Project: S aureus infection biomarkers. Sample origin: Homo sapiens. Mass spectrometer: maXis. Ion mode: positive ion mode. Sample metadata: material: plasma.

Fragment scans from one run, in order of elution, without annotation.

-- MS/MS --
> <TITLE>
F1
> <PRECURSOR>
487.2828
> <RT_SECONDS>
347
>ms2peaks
103.040 → 54
162.113 → 999
163.114 → 121
184.073 → 47
243.143 → 44
326.175 → 56
373.156 → 44
428.213 → 133
487.278 → 41

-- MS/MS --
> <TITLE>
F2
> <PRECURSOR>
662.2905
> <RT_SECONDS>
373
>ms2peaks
184.074 → 168
190.082 → 91
205.096 → 65
255.111 → 152
285.160 → 42
287.143 → 43
299.102 → 51
299.136 → 54
300.142 → 44
313.154 → 999
314.156 → 263
315.145 → 74
329.147 → 48
341.151 → 53
455.186 → 79
456.183 → 46
457.194 → 78
458.208 → 45
662.286 → 73

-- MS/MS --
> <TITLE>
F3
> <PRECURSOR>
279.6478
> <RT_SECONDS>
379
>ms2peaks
86.097 → 55
98.985 → 53
104.105 → 381
112.991 → 161
118.923 → 73
124.971 → 57
124.998 → 400
131.001 → 128
136.930 → 129
149.006 → 165
154.944 → 68
162.945 → 147
163.020 → 104
163.953 → 71
167.017 → 91
172.955 → 178
181.025 → 70
184.041 → 78
184.073 → 999
185.070 → 104
189.173 → 52
190.932 → 88
190.961 → 779
192.951 → 81
198.970 → 171
210.967 → 76
216.979 → 684
217.979 → 88
228.978 → 316
240.101 → 55
244.025 → 74
254.985 → 52
258.041 → 116

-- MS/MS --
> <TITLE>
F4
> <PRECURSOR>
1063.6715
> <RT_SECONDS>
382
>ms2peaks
104.106 → 218
184.073 → 452
502.329 → 51
520.339 → 999
521.343 → 259
522.345 → 41
526.330 → 48
542.321 → 90
544.340 → 929
545.343 → 256
546.346 → 46
1063.672 → 197

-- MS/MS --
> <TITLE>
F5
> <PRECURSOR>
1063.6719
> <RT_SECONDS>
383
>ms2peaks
104.107 → 446
184.072 → 581
483.250 → 213
484.249 → 64
502.331 → 67
520.340 → 999
521.344 → 240
522.348 → 41
526.325 → 44
542.322 → 400
543.325 → 137
544.339 → 925
545.343 → 253
546.344 → 64
1063.674 → 123

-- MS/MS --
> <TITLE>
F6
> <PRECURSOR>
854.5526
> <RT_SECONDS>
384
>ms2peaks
104.107 → 480
105.108 → 42
146.983 → 52
337.267 → 42
483.250 → 999
484.251 → 206
542.321 → 980
543.263 → 47
543.324 → 284
544.327 → 82

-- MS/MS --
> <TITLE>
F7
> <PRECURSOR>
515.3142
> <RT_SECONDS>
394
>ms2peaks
104.106 → 541
146.980 → 165
184.072 → 84
216.978 → 86
240.099 → 46
313.273 → 321
334.958 → 41
449.197 → 46
459.247 → 999
460.249 → 40
478.328 → 155

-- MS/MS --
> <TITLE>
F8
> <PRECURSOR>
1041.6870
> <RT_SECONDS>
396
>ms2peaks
104.107 → 252
184.073 → 503
478.327 → 64
496.337 → 999
497.341 → 245
528.343 → 46
546.353 → 966
547.356 → 262
548.357 → 48
1041.686 → 146

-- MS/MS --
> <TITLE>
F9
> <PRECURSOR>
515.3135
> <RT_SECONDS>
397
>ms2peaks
86.097 → 43
104.107 → 405
146.981 → 281
184.072 → 77
216.975 → 86
313.273 → 343
415.220 → 53
449.195 → 42
459.247 → 999
460.247 → 44
478.328 → 100

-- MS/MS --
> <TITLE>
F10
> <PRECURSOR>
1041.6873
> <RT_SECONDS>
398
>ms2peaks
104.108 → 292
184.074 → 999
185.076 → 41
459.248 → 127
478.326 → 42
485.261 → 71
496.339 → 449
497.342 → 82
518.323 → 264
519.327 → 80
520.332 → 45
522.356 → 295
523.357 → 47
544.334 → 233
545.341 → 102
546.358 → 412
547.359 → 113
548.364 → 41
1039.666 → 52
1041.700 → 42

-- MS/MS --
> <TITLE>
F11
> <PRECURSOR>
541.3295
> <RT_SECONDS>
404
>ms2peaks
104.107 → 491
146.981 → 193
184.073 → 119
216.978 → 47
240.099 → 47
339.219 → 41
339.287 → 233
475.214 → 83
485.263 → 999
486.266 → 70
504.276 → 41
504.344 → 131
505.347 → 45

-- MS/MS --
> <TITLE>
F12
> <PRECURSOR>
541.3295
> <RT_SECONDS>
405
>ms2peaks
104.106 → 598
146.981 → 190
184.073 → 142
216.978 → 60
240.100 → 58
339.220 → 65
339.289 → 312
340.291 → 45
475.214 → 115
485.263 → 999
486.269 → 70
504.275 → 41
504.343 → 167
505.348 → 63

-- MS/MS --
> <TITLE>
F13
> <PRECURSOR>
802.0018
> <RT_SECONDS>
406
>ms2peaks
104.107 → 844
125.001 → 47
146.983 → 40
184.072 → 999
185.083 → 59
198.088 → 42
339.286 → 128
340.297 → 59
485.264 → 327
486.261 → 85
504.339 → 145
505.293 → 42
505.348 → 42
522.351 → 47
541.337 → 103
544.334 → 308
545.333 → 80
560.306 → 69
621.497 → 46
684.296 → 46

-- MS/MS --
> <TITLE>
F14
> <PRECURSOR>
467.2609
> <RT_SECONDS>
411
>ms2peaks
121.103 → 39
133.102 → 37
140.067 → 40
163.016 → 37
184.074 → 61
187.146 → 47
292.297 → 52
293.309 → 50
465.245 → 141
467.260 → 999

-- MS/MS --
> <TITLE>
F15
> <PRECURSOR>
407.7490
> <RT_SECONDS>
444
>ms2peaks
95.090 → 51
102.088 → 51
122.975 → 63
125.001 → 51
163.019 → 117
163.145 → 52
180.037 → 61
181.054 → 65
183.027 → 51
184.073 → 999
189.006 → 96
199.027 → 56
206.053 → 52
225.038 → 65
256.968 → 66
264.266 → 477
265.266 → 103
335.162 → 97

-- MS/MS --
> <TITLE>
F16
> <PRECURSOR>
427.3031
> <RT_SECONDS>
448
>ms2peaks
95.090 → 41
162.956 → 57
163.014 → 65
167.027 → 61
184.070 → 65
211.020 → 47
216.980 → 115
264.261 → 71
337.177 → 43
337.206 → 91
427.303 → 999

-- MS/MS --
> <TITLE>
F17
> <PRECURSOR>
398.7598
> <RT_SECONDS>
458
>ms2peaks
86.099 → 47
126.001 → 49
133.974 → 71
149.988 → 55
153.013 → 52
157.016 → 56
163.014 → 232
177.091 → 53
184.047 → 63
184.073 → 260
185.072 → 81
190.964 → 53
192.966 → 55
216.978 → 174
264.269 → 147
300.147 → 55
319.190 → 280
320.199 → 65
331.231 → 69
337.204 → 999
338.205 → 111
355.218 → 99

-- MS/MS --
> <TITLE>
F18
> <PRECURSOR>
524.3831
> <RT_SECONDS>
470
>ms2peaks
104.105 → 109
177.008 → 43
184.072 → 999
185.076 → 139
190.990 → 61
193.095 → 118
199.021 → 48
254.120 → 43
313.272 → 62
331.217 → 44
339.251 → 45
364.206 → 45
405.217 → 48
411.198 → 107

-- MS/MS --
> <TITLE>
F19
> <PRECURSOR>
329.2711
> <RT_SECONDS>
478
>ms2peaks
91.058 → 46
95.088 → 49
98.985 → 45
125.000 → 208
133.095 → 71
135.111 → 52
165.110 → 44
184.073 → 999
218.180 → 46
236.237 → 439
247.168 → 47
256.258 → 47
264.265 → 79

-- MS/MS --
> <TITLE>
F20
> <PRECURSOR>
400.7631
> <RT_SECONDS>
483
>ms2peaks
125.000 → 104
163.017 → 57
184.072 → 999
185.074 → 49
264.271 → 95
273.016 → 55
273.993 → 63
337.207 → 160

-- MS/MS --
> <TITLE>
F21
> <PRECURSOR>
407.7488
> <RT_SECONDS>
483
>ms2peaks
86.096 → 98
116.986 → 44
124.999 → 110
130.995 → 60
140.984 → 46
157.016 → 56
159.009 → 46
163.016 → 148
170.992 → 56
172.983 → 43
174.987 → 108
181.025 → 102
184.073 → 999
185.008 → 130
185.079 → 57
189.004 → 128
199.028 → 50
209.014 → 57
239.056 → 59
240.092 → 49
262.250 → 45
264.267 → 277
265.271 → 41
274.009 → 46
334.167 → 79
335.169 → 57

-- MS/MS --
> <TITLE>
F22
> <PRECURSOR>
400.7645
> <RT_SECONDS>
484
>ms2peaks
124.997 → 116
184.073 → 999
264.266 → 95
319.191 → 46
331.218 → 43
337.204 → 178

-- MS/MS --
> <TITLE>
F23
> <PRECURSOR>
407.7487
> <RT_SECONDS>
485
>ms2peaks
86.096 → 117
95.071 → 50
106.960 → 43
116.983 → 40
124.999 → 158
136.999 → 43
140.988 → 69
155.014 → 50
157.016 → 67
161.005 → 53
163.016 → 343
165.002 → 49
165.166 → 41
172.989 → 41
174.991 → 123
181.024 → 45
181.046 → 41
183.033 → 52
184.071 → 999
185.014 → 47
186.988 → 41
189.006 → 222
190.999 → 131
191.035 → 50
199.024 → 102
203.020 → 158
211.030 → 47
217.017 → 74
225.043 → 79
235.070 → 45
239.055 → 48
258.003 → 81
262.253 → 70
264.266 → 377
265.268 → 51
334.165 → 95

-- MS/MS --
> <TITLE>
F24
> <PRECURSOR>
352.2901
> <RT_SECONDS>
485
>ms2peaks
124.999 → 127
184.072 → 999
185.078 → 58
264.268 → 693
265.271 → 92

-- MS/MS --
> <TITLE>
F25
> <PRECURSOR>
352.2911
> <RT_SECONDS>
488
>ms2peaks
124.999 → 218
184.072 → 999
185.074 → 54
264.267 → 529
265.271 → 95

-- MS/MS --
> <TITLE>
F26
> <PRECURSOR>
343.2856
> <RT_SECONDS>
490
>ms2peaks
124.999 → 218
184.072 → 999
185.078 → 41
264.269 → 414
265.269 → 106

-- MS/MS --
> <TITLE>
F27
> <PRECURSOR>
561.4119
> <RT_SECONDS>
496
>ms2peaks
149.099 → 33
184.071 → 96
197.049 → 37
478.322 → 40
543.397 → 46
558.388 → 32
559.118 → 47
559.385 → 34
559.426 → 42
561.410 → 999

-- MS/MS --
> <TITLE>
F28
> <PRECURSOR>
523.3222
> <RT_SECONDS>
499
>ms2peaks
104.103 → 19
109.102 → 13
125.000 → 23
167.029 → 12
184.072 → 299
185.075 → 13
263.239 → 12
264.267 → 14
273.998 → 16
279.238 → 12
467.266 → 90
468.261 → 29
469.273 → 14
521.309 → 78
523.324 → 999

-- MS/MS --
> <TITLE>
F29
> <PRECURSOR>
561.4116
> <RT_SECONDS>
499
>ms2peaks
105.115 → 24
109.104 → 22
140.071 → 22
149.058 → 78
151.075 → 66
154.007 → 27
155.066 → 28
167.068 → 59
169.052 → 85
169.087 → 34
184.072 → 263
195.063 → 101
197.085 → 77
213.043 → 21
213.075 → 64
220.201 → 24
223.056 → 121
223.128 → 28
234.085 → 22
241.070 → 302
242.081 → 31
247.228 → 46
251.129 → 35
265.257 → 21
281.171 → 30
283.186 → 39
297.131 → 29
316.042 → 28
339.250 → 72
341.306 → 35
342.289 → 21
543.406 → 26
543.446 → 21
559.397 → 112
559.513 → 41
561.411 → 999

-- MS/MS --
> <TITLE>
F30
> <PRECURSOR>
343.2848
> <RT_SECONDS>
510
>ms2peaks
104.107 → 40
125.000 → 216
176.971 → 40
184.074 → 999
185.080 → 64
262.249 → 190
263.255 → 71
264.268 → 223
